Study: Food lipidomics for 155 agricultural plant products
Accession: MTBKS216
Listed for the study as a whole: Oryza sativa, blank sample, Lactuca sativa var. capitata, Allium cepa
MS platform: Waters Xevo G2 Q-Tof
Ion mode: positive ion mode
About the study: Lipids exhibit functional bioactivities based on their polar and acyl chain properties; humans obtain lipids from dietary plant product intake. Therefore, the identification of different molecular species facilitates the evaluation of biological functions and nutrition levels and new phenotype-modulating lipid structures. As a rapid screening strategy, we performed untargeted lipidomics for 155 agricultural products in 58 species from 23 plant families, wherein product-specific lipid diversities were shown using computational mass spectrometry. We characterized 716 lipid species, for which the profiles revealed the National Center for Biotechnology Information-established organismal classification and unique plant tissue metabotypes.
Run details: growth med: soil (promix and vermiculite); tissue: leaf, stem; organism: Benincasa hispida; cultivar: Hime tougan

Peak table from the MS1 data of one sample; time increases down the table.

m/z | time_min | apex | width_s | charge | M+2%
787.7351 | 4.63 | 4.0e2 | 12 | - | -
779.5368 | 4.66 | 9.6e2 | 24 | - | -
786.4106 | 4.66 | 9.4e2 | 13 | 3 | -
183.1490 | 4.66 | 4.7e2 | 28 | - | -
688.4611 | 4.66 | 4.0e2 | 24 | - | -
392.2917 | 4.66 | 3.5e2 | 32 | - | -
815.6106 | 4.70 | 6.6e2 | 16 | - | -
170.1265 | 4.70 | 4.0e2 | 22 | - | -
816.5763 | 4.73 | 1.2e3 | 23 | - | -
925.5317 | 4.73 | 5.7e2 | 8 | 1 | -
797.5552 | 4.73 | 4.0e2 | 17 | - | -
712.4928 | 4.76 | 6.7e2 | 22 | - | -
590.5227 | 4.79 | 1.5e3 | 10 | - | -
802.6105 | 4.79 | 6.3e2 | 16 | - | -
128.1050 | 4.79 | 5.0e2 | 26 | - | -
171.1454 | 4.83 | 4.4e2 | 11 | - | -
337.2730 | 4.86 | 1.4e3 | 6 | - | -
453.4604 | 4.86 | 1.3e3 | 16 | - | -
655.4698 | 4.86 | 1.1e3 | 8 | - | -
805.5902 | 4.86 | 1.0e3 | 10 | - | -
714.5032 | 4.86 | 1.0e3 | 13 | - | -
149.9305 | 4.86 | 9.3e2 | 26 | - | -
190.9582 | 4.86 | 7.8e2 | 29 | - | -
111.0924 | 4.86 | 7.1e2 | 24 | - | -
705.5850 | 4.86 | 6.6e2 | 8 | - | -
747.6162 | 4.86 | 5.3e2 | 15 | - | -
796.5661 | 4.86 | 4.6e2 | 16 | - | -
792.5462 | 4.86 | 4.5e2 | 26 | - | -
391.2802 | 4.89 | 1.1e3 | 39 | - | -
571.4515 | 4.89 | 8.6e2 | 7 | - | -
339.2855 | 4.89 | 6.2e2 | 16 | - | -
690.5894 | 4.89 | 5.2e2 | 7 | - | -
748.6184 | 4.89 | 5.0e2 | 27 | - | -
125.1096 | 4.89 | 3.4e2 | 14 | - | -
778.6262 | 4.92 | 1.4e3 | 14 | - | -
551.4202 | 4.92 | 1.4e3 | 10 | - | -
904.5710 | 4.92 | 1.1e3 | 9 | - | -
750.6241 | 4.92 | 8.3e2 | 22 | - | -
147.9311 | 4.92 | 8.0e2 | 38 | - | -
844.6711 | 4.92 | 7.5e2 | 11 | - | -
871.5627 | 4.92 | 4.6e2 | 8 | - | -
199.1660 | 4.92 | 3.3e2 | 28 | - | -
765.6158 | 4.92 | 3.2e2 | 17 | - | -
746.5783 | 4.96 | 1.2e3 | 11 | - | -
951.5899 | 4.96 | 7.2e2 | 11 | - | -
896.6594 | 4.96 | 6.6e2 | 5 | - | -
903.5896 | 4.96 | 6.3e2 | 12 | - | -
760.4724 | 4.96 | 3.7e2 | 22 | - | -
949.5815 | 4.98 | 1.4e3 | 10 | - | -
660.5566 | 4.98 | 9.2e2 | 5 | - | -
149.0241 | 5.01 | 5.4e2 | 16 | - | -
947.5743 | 5.01 | 5.1e2 | 16 | - | -
710.4573 | 5.01 | 3.9e2 | 9 | - | -
828.6438 | 5.01 | 3.7e2 | 12 | - | -
279.1568 | 5.01 | 3.3e2 | 18 | - | -
778.5381 | 5.03 | 1.2e3 | 24 | - | -
170.1314 | 5.03 | 9.6e2 | 28 | - | -
1016.7506 | 5.03 | 3.3e2 | 8 | - | -
852.6507 | 5.04 | 9.2e2 | 6 | - | -
778.5195 | 5.04 | 9.0e2 | 9 | - | -
688.4913 | 5.04 | 8.8e2 | 31 | - | -
188.9591 | 5.04 | 6.8e2 | 13 | - | -
690.5095 | 5.04 | 5.5e2 | 8 | - | -
712.4716 | 5.06 | 8.2e2 | 10 | 1 | -
794.5688 | 5.06 | 7.2e2 | 7 | - | -
694.5032 | 5.06 | 5.0e2 | 7 | - | -
612.4829 | 5.06 | 3.9e2 | 7 | - | -
797.5580 | 5.06 | 3.7e2 | 6 | - | -
301.2208 | 5.06 | 3.7e2 | 12 | - | -
716.5266 | 5.06 | 3.6e2 | 11 | - | -
684.5686 | 5.06 | 3.4e2 | 6 | - | -
338.2742 | 5.09 | 1.6e3 | 9 | - | -
263.2359 | 5.09 | 1.5e3 | 6 | - | -
169.1326 | 5.09 | 9.1e2 | 20 | - | -
183.1453 | 5.09 | 8.0e2 | 13 | - | -
714.5158 | 5.09 | 6.2e2 | 21 | - | -
512.4972 | 5.09 | 6.2e2 | 9 | - | -
682.5844 | 5.09 | 3.8e2 | 7 | - | -
640.5708 | 5.12 | 4.9e2 | 11 | - | -
808.5568 | 5.12 | 3.8e2 | 9 | - | -
125.1056 | 5.12 | 3.7e2 | 41 | - | -
391.2934 | 5.15 | 5.2e2 | 8 | - | -
926.5581 | 5.15 | 4.7e2 | 9 | - | -
128.1089 | 5.15 | 4.7e2 | 13 | - | -
857.6097 | 5.15 | 4.6e2 | 13 | - | -
865.5163 | 5.19 | 6.2e2 | 9 | - | -
601.5130 | 5.22 | 1.5e3 | 8 | - | -
1464.9954 | 5.22 | 1.3e3 | 5 | - | -
888.5450 | 5.22 | 7.5e2 | 17 | - | -
899.5637 | 5.25 | 1.4e3 | 8 | - | -
893.2288 | 5.26 | 1.2e3 | 6 | - | -
894.0066 | 5.26 | 9.1e2 | 10 | - | -
915.5389 | 5.26 | 4.1e2 | 19 | - | -
893.9204 | 5.28 | 1.2e3 | 10 | - | -
615.2391 | 5.28 | 6.0e2 | 10 | - | -
925.5179 | 5.30 | 7.0e2 | 8 | - | -
815.6363 | 5.35 | 1.4e3 | 16 | - | -
716.5130 | 5.35 | 4.1e2 | 12 | - | -
780.5422 | 5.38 | 1.7e3 | 12 | - | -
842.6071 | 5.38 | 1.3e3 | 15 | - | -
